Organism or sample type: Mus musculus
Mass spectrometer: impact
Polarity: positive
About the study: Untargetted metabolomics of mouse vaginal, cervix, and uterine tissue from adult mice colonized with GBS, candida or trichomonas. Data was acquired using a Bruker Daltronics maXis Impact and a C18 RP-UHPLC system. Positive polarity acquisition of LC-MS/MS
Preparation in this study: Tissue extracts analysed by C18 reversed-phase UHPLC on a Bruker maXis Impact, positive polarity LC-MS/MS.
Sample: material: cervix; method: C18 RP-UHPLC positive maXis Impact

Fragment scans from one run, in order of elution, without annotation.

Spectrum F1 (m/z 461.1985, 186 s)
+++ > 50 %: 461.200
+ ≤ 15 %: 459.181; 216.125; 159.065

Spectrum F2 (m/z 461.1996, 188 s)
+++ > 50 %: 461.199
++ 15–50 %: 459.184
+ ≤ 15 %: 285.132; 136.075

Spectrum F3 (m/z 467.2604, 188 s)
+++ > 50 %: 467.261
++ 15–50 %: 382.211
+ ≤ 15 %: 129.104; 383.214; 465.234

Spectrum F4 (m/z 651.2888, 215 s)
+++ > 50 %: 651.289
++ 15–50 %: 649.275
+ ≤ 15 %: 475.221

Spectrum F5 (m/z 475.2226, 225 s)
+++ > 50 %: 475.225
++ 15–50 %: 102.094; 473.291
+ ≤ 15 %: 403.199; 123.119; 128.108; 202.111

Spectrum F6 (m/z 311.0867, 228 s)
+++ > 50 %: 156.080
++ 15–50 %: 156.014; 108.046; 311.087; 92.052
+ ≤ 15 %: 245.108; 154.064; 218.026; 155.072; 173.061; 157.081; 230.083; 127.053; 110.061; 141.056; 157.017; 125.060; 109.049

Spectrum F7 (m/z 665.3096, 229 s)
+++ > 50 %: 665.314
++ 15–50 %: 663.298
+ ≤ 15 %: 622.048; 110.072; 86.099; 120.085; 129.108

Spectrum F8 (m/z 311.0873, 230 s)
+++ > 50 %: 156.080
++ 15–50 %: 156.014; 108.047; 311.087; 92.052
+ ≤ 15 %: 245.108; 154.064; 155.072; 218.027; 173.062; 157.083; 230.084; 127.053; 141.056; 110.062; 157.017; 125.060; 109.050

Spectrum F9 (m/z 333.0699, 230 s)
+++ > 50 %: 333.069
+ ≤ 15 %: 311.091; 156.079; 331.218; 108.047; 177.053; 149.062; 156.015; 226.080; 93.061; 202.111; 157.078

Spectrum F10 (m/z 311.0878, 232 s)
+++ > 50 %: 156.080
++ 15–50 %: 156.015; 108.047; 92.052; 311.088
+ ≤ 15 %: 245.109; 154.064; 155.072; 173.062; 218.028; 157.083; 230.085; 141.057; 127.053; 110.062; 125.061; 157.018; 109.050

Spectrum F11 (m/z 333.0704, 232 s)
+++ > 50 %: 333.071
+ ≤ 15 %: 156.081; 156.015; 108.046; 248.061; 177.055; 157.085; 105.039; 311.091

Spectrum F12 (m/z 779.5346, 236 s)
+++ > 50 %: 129.104; 260.109
++ 15–50 %: 136.077; 86.098; 187.145; 725.946; 84.082; 104.054; 215.144; 661.418; 149.076; 661.915; 726.444; 373.189; 300.124; 186.124; 261.113; 244.093

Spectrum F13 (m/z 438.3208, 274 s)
+++ > 50 %: 338.232; 438.321
++ 15–50 %: 298.203
+ ≤ 15 %: 339.236; 195.137; 299.207; 123.117; 84.082; 281.182

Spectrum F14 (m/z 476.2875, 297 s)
+++ > 50 %: 476.288
++ 15–50 %: 250.177
+ ≤ 15 %: 474.273

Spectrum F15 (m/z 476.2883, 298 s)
+++ > 50 %: 476.289
++ 15–50 %: 250.178
+ ≤ 15 %: 474.267

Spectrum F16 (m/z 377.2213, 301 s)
+++ > 50 %: 377.219
+ ≤ 15 %: 375.206; 84.082; 313.200; 123.118

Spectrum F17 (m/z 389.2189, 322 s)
+++ > 50 %: 389.221

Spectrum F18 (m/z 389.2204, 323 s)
+++ > 50 %: 389.220
+ ≤ 15 %: 350.868

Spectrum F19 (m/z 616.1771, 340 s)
+++ > 50 %: 616.177
++ 15–50 %: 557.162
+ ≤ 15 %: 558.166; 614.180; 559.167; 555.172; 558.010

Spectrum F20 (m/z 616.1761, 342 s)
+++ > 50 %: 616.178
++ 15–50 %: 557.165
+ ≤ 15 %: 558.168; 614.185; 559.167; 498.147; 557.093; 555.165; 437.190; 543.147; 453.159; 557.005; 540.001; 499.155; 556.178; 544.152

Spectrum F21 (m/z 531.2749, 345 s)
+++ > 50 %: 119.085
+ ≤ 15 %: 133.065; 120.089; 263.128; 135.080; 107.086; 91.054

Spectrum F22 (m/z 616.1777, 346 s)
+++ > 50 %: 616.178
++ 15–50 %: 557.164
+ ≤ 15 %: 558.168; 614.184; 555.173; 559.170; 498.150; 556.173; 543.148

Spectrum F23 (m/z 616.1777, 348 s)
+++ > 50 %: 616.178
++ 15–50 %: 557.164
+ ≤ 15 %: 558.167; 614.182; 559.169; 555.170; 498.151; 556.171

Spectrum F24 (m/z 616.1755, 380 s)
+++ > 50 %: 616.177
++ 15–50 %: 557.165
+ ≤ 15 %: 558.168; 614.176; 104.106; 544.148

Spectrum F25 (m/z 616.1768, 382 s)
+++ > 50 %: 616.181
++ 15–50 %: 557.165; 558.166
+ ≤ 15 %: 614.182; 184.073; 559.181

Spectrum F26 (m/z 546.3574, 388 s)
+++ > 50 %: 184.073
++ 15–50 %: 104.107; 546.354
+ ≤ 15 %: 146.982; 339.292; 485.265; 544.345; 185.077; 528.346; 124.999; 363.286; 459.258; 340.293; 86.095; 258.108

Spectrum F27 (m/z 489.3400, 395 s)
+++ > 50 %: 489.340
++ 15–50 %: 419.177
+ ≤ 15 %: 437.184; 420.176

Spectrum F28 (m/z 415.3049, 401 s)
+++ > 50 %: 415.302
++ 15–50 %: 337.210
+ ≤ 15 %: 125.001; 338.216; 119.087

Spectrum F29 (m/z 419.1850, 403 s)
+++ > 50 %: 419.183
+ ≤ 15 %: 359.187; 321.145; 341.182; 416.304; 221.051; 146.983; 360.182; 264.272

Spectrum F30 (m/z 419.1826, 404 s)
+++ > 50 %: 419.183
+ ≤ 15 %: 146.981; 359.190; 321.142; 341.177; 285.109; 416.304; 221.057; 322.146; 377.204; 342.182; 360.185; 361.200

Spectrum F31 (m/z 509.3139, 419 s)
+++ > 50 %: 509.316
++ 15–50 %: 507.299
+ ≤ 15 %: 184.074; 463.269; 339.295; 506.343

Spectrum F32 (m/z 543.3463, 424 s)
+++ > 50 %: 487.280
++ 15–50 %: 104.107; 488.284; 146.981; 341.303
+ ≤ 15 %: 506.363; 86.096; 543.344; 443.252; 342.308; 184.074

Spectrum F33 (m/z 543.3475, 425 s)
+++ > 50 %: 487.279
++ 15–50 %: 104.107; 341.305; 146.981
+ ≤ 15 %: 488.284; 543.350; 86.098; 506.357; 184.073; 342.309

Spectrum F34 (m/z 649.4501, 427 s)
+++ > 50 %: 649.451
++ 15–50 %: 184.072
+ ≤ 15 %: 647.692; 647.183

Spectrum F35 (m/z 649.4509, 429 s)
+++ > 50 %: 649.451
++ 15–50 %: 184.073
+ ≤ 15 %: 647.197; 646.386

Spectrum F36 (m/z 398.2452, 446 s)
+++ > 50 %: 398.246
++ 15–50 %: 337.204
+ ≤ 15 %: 163.014; 184.075; 86.095; 331.214; 339.215; 355.220; 338.203; 264.265; 124.999; 319.197

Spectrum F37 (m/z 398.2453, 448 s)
+++ > 50 %: 398.246
+ ≤ 15 %: 184.074; 337.203; 125.001; 331.210; 264.272; 163.016; 339.216; 86.097; 329.211; 370.248

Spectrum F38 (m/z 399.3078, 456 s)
+++ > 50 %: 399.308
+ ≤ 15 %: 184.072; 337.203; 175.014; 86.097; 264.267; 125.000; 311.291; 217.105; 231.077; 319.191; 313.207; 357.228; 331.217; 338.206

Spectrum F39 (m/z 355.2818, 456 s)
+++ > 50 %: 355.281
++ 15–50 %: 184.074
+ ≤ 15 %: 264.271; 124.998; 265.274; 185.072; 263.237

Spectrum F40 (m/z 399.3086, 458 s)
+++ > 50 %: 399.309
+ ≤ 15 %: 184.072; 311.295; 337.206; 86.096; 175.016; 124.999; 163.015; 231.079; 311.186; 217.109; 264.275; 355.221; 313.213

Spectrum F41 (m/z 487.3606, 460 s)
+++ > 50 %: 487.361
+ ≤ 15 %: 371.267; 362.259; 264.269; 216.979; 248.145; 371.768; 184.074; 380.268; 485.116; 380.769; 198.966

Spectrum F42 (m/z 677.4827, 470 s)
+++ > 50 %: 677.483
++ 15–50 %: 184.072

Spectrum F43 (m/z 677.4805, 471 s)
+++ > 50 %: 677.481
++ 15–50 %: 184.074

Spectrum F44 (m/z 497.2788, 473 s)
+++ > 50 %: 497.281
++ 15–50 %: 441.215
+ ≤ 15 %: 494.567; 184.074; 283.180; 495.565; 442.226

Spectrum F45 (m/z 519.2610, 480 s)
+++ > 50 %: 519.262
+ ≤ 15 %: 184.072; 363.172; 307.107; 419.235; 517.352; 364.181; 251.042; 371.264; 370.256

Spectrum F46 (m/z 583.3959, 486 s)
+++ > 50 %: 583.394
+ ≤ 15 %: 580.352; 184.073

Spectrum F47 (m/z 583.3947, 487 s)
+++ > 50 %: 583.400
+ ≤ 15 %: 519.262; 580.348; 581.312

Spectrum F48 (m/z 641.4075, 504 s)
+++ > 50 %: 641.408
++ 15–50 %: 639.393
+ ≤ 15 %: 283.263; 638.373; 134.058; 184.074

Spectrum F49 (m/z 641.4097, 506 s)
+++ > 50 %: 641.408
++ 15–50 %: 639.390
+ ≤ 15 %: 283.265; 638.379

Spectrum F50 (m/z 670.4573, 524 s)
+++ > 50 %: 670.457
+ ≤ 15 %: 283.259; 311.296; 447.288; 667.401; 668.414; 184.072; 311.254

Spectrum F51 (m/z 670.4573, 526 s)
+++ > 50 %: 670.457
+ ≤ 15 %: 311.291; 283.270; 667.412

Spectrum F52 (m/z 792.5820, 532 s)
+++ > 50 %: 184.073
+ ≤ 15 %: 146.982; 792.586; 733.516; 185.077; 651.532; 731.498; 790.572; 734.515; 605.548; 86.097; 652.540; 604.538; 735.511; 732.504; 587.545; 124.999; 611.496

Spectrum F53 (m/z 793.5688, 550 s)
+++ > 50 %: 184.073
++ 15–50 %: 146.981; 733.515; 651.533
+ ≤ 15 %: 652.541; 782.571; 734.518; 185.075; 621.489; 745.477; 609.520; 86.096; 783.575; 587.539; 611.461; 735.503; 791.578; 790.574

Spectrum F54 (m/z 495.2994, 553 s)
+++ > 50 %: 495.300
+ ≤ 15 %: 270.315

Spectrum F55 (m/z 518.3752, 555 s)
+++ > 50 %: 361.192; 417.255
++ 15–50 %: 362.197; 473.316; 305.132; 418.259
+ ≤ 15 %: 474.324; 306.136; 249.068; 361.141; 363.192; 451.373; 184.070

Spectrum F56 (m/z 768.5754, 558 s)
+++ > 50 %: 184.073
++ 15–50 %: 146.981; 707.499; 766.570; 768.585
+ ≤ 15 %: 709.515; 708.505; 627.533; 710.513; 561.523; 86.097; 628.537; 185.076; 563.538; 756.556; 583.504; 585.518; 723.495

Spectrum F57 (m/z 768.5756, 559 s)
+++ > 50 %: 184.073
++ 15–50 %: 146.981; 707.500; 766.572
+ ≤ 15 %: 709.512; 708.505; 710.515; 627.533; 185.076; 563.541; 628.536; 561.528; 86.097; 756.551; 562.531; 599.504; 583.505; 765.020

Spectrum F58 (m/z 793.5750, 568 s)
+++ > 50 %: 184.073
++ 15–50 %: 146.981; 733.513
+ ≤ 15 %: 185.076; 651.533; 731.501; 782.572; 790.570; 735.522; 653.551; 734.518; 86.097; 780.551; 732.499; 587.540; 791.563; 649.516; 605.547

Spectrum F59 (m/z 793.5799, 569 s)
+++ > 50 %: 184.073
++ 15–50 %: 146.981; 733.515
+ ≤ 15 %: 790.561; 734.514; 731.493; 651.534; 605.550; 649.516; 780.548; 185.077; 86.097; 782.566; 652.537; 621.487; 735.522; 164.009; 791.543

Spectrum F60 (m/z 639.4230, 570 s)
+++ > 50 %: 639.759; 639.424
+ ≤ 15 %: 638.405

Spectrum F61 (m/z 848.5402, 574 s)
+++ > 50 %: 780.550; 782.570; 781.554
++ 15–50 %: 146.981; 721.480; 783.568; 723.487; 597.486; 722.489
+ ≤ 15 %: 845.065; 845.564; 724.495; 184.075; 598.491; 575.505; 599.501; 577.517; 784.558

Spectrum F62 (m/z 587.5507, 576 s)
+++ > 50 %: 587.548

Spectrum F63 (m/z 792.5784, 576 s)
+++ > 50 %: 184.073
++ 15–50 %: 146.981; 649.520; 790.542
+ ≤ 15 %: 185.076; 164.007; 733.515; 650.525; 747.490; 789.558; 120.965; 627.534; 731.496; 748.498; 730.493; 780.550; 735.529; 86.097

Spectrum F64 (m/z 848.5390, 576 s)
+++ > 50 %: 780.553; 782.567; 781.556
++ 15–50 %: 146.982; 721.478; 783.570; 723.493; 597.486; 722.484
+ ≤ 15 %: 599.501; 184.073; 575.503; 845.562; 845.068; 164.993; 784.577; 724.494; 577.523

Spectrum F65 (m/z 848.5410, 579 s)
+++ > 50 %: 780.550; 781.557; 721.479
++ 15–50 %: 782.565; 146.980; 597.486; 722.490; 723.494; 783.570; 184.074
+ ≤ 15 %: 575.500; 598.489; 577.521; 724.491; 599.495; 784.579; 848.535; 86.094

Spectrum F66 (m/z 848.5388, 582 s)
+++ > 50 %: 780.551; 782.566; 781.554; 721.476
++ 15–50 %: 146.982; 597.486; 722.477; 723.493; 783.569
+ ≤ 15 %: 575.507; 599.499; 598.487; 184.074; 724.486; 781.475; 780.398; 816.071; 782.446

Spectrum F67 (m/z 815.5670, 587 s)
+++ > 50 %: 184.073; 815.566
+ ≤ 15 %: 755.501; 812.520; 146.981; 813.529; 185.076; 759.527; 756.508; 780.553; 86.098; 628.538; 757.505; 812.618; 627.534; 125.000; 781.551; 629.556

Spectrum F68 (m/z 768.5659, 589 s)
+++ > 50 %: 184.073
++ 15–50 %: 627.536; 709.514; 628.540
+ ≤ 15 %: 146.982; 341.305; 766.576; 710.521; 185.077; 563.542; 707.499; 629.541; 86.096; 585.518; 203.180; 342.310; 708.504

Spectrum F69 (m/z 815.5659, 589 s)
+++ > 50 %: 184.073; 815.565
++ 15–50 %: 812.518; 755.504
+ ≤ 15 %: 146.980; 185.077; 813.521; 631.506; 86.096; 759.531; 756.503; 627.534; 628.537; 812.607; 757.508; 760.518; 207.995; 632.504

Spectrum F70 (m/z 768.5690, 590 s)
+++ > 50 %: 184.074
++ 15–50 %: 627.537
+ ≤ 15 %: 709.516; 628.541; 341.305; 146.981; 766.574; 710.520; 185.076; 563.541; 707.503; 629.545; 342.310

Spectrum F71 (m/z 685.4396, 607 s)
+++ > 50 %: 685.436
++ 15–50 %: 683.128; 682.793; 683.460
+ ≤ 15 %: 683.796; 226.952; 184.070

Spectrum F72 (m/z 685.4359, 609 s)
+++ > 50 %: 685.438
++ 15–50 %: 683.126; 683.461; 682.791; 683.800
+ ≤ 15 %: 226.952; 184.071; 668.443; 158.974; 216.924

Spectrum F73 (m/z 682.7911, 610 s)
+++ > 50 %: 682.792
++ 15–50 %: 552.325; 607.395; 551.330
+ ≤ 15 %: 216.918; 679.460; 663.463

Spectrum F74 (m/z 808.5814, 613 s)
+++ > 50 %: 146.981; 808.583; 184.073
++ 15–50 %: 749.513; 806.572; 625.513; 623.501; 747.498; 750.505; 603.533
+ ≤ 15 %: 624.505; 748.497; 626.518; 86.098; 601.519; 604.542; 226.955; 465.240
